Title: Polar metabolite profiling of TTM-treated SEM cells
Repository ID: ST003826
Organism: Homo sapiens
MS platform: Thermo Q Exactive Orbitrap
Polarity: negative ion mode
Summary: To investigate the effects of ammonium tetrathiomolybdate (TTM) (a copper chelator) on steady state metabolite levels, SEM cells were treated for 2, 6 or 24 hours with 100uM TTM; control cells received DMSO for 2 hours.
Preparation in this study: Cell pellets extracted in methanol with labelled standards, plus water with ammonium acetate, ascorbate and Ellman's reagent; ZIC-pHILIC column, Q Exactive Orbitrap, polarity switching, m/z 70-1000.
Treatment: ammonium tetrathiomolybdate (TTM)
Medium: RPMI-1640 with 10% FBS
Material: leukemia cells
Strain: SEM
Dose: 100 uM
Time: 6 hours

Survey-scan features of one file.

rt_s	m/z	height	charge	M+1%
522	743.045	7.6e5	-	-
522	181.991	4.5e5	-	-
522	182.964	3.5e5	-	-
523	280.028	3.5e6	-	-
523	252.033	2.2e6	1	19
523	249.025	1.1e6	-	-
523	220.082	8.8e5	-	-
523	219.175	7.7e5	-	-
523	703.099	7.2e5	-	-
523	371.031	5.9e5	-	-
523	123.008	5.7e5	-	-
523	519.101	4.4e5	-	-
525	187.022	1.4e6	-	-
525	108.045	9.1e5	-	-
525	158.046	4.5e5	-	-
525	92.047	3.7e5	-	-
525	138.968	3.5e5	-	-
525	339.035	3.3e5	-	-
525	190.040	3.1e5	-	-
526	168.012	1.3e6	-	-
526	165.054	1.1e6	-	-
526	165.060	8.1e5	-	-
526	439.089	6.9e5	-	-
526	72.993	5.4e5	-	-
526	427.089	3.7e5	-	-
526	82.030	3.5e5	-	-
527	75.008	3.5e6	-	-
527	218.924	9.6e5	-	-
527	101.004	2.9e5	-	-
528	88.040	1.6e6	-	-
528	221.030	1.6e6	-	-
528	267.071	9.6e5	-	-
528	255.232	8.5e5	-	-
528	396.970	8.1e5	-	-
528	127.040	6.4e5	-	-
528	260.041	5.9e5	-	-
528	373.098	5.7e5	-	-
528	296.040	5.7e5	-	-
528	199.170	5.3e5	-	-
528	192.030	3.0e5	-	-
528	233.066	2.5e5	-	-
529	272.088	2.0e6	-	-
529	225.040	2.9e5	-	-
529	183.102	2.6e5	-	-
530	381.084	2.7e6	-	-
530	253.056	1.4e6	-	-
530	143.107	1.0e6	-	-
530	395.063	9.7e5	-	-
530	163.061	4.9e5	-	-
530	268.017	3.7e5	-	-
530	261.025	3.3e5	-	-
530	119.035	3.1e5	-	-
530	339.039	2.6e5	-	-
530	136.863	2.6e5	-	-
530	103.040	2.4e5	-	-
530	394.068	2.2e5	-	-
532	291.035	2.4e6	1	10
532	171.041	9.2e5	-	-
532	309.045	2.9e5	-	-
532	232.082	2.3e5	-	-
533	83.014	3.3e5	-	-
533	193.007	2.8e5	-	-
534	333.067	1.0e6	-	-
534	337.094	2.4e5	-	-
535	332.075	2.9e6	-	-
535	346.055	1.9e6	-	-
535	269.013	1.2e6	-	-
535	322.086	5.3e5	-	-
535	625.131	2.8e5	-	-
536	368.088	5.1e5	-	-
536	251.077	4.6e5	-	-
536	433.098	3.5e5	-	-
536	828.150	3.0e5	-	-
537	383.083	5.8e5	-	-
537	312.036	4.9e5	-	-
537	333.018	3.0e5	-	-
537	237.003	3.0e5	-	-
537	381.067	2.9e5	-	-
538	143.035	7.9e5	-	-
538	263.088	2.9e5	-	-
538	299.061	2.5e5	-	-
538	110.991	2.5e5	-	-
540	662.102	3.4e6	1	30
540	118.051	2.9e6	-	-
540	540.052	2.0e6	1	16
540	466.088	1.9e6	-	-
540	391.080	1.0e6	1	24
540	496.032	4.7e5	-	-
540	201.981	3.4e5	-	-
540	457.088	3.0e5	-	-
540	74.025	2.3e5	-	-
541	363.093	9.5e5	-	-
541	283.066	9.3e5	-	-
541	300.072	9.2e5	-	-
541	129.055	8.0e5	-	-
541	168.043	5.2e5	-	-
541	523.110	4.8e5	-	-
541	390.083	2.8e5	-	-
541	426.954	2.4e5	-	-
542	401.093	4.3e5	-	-
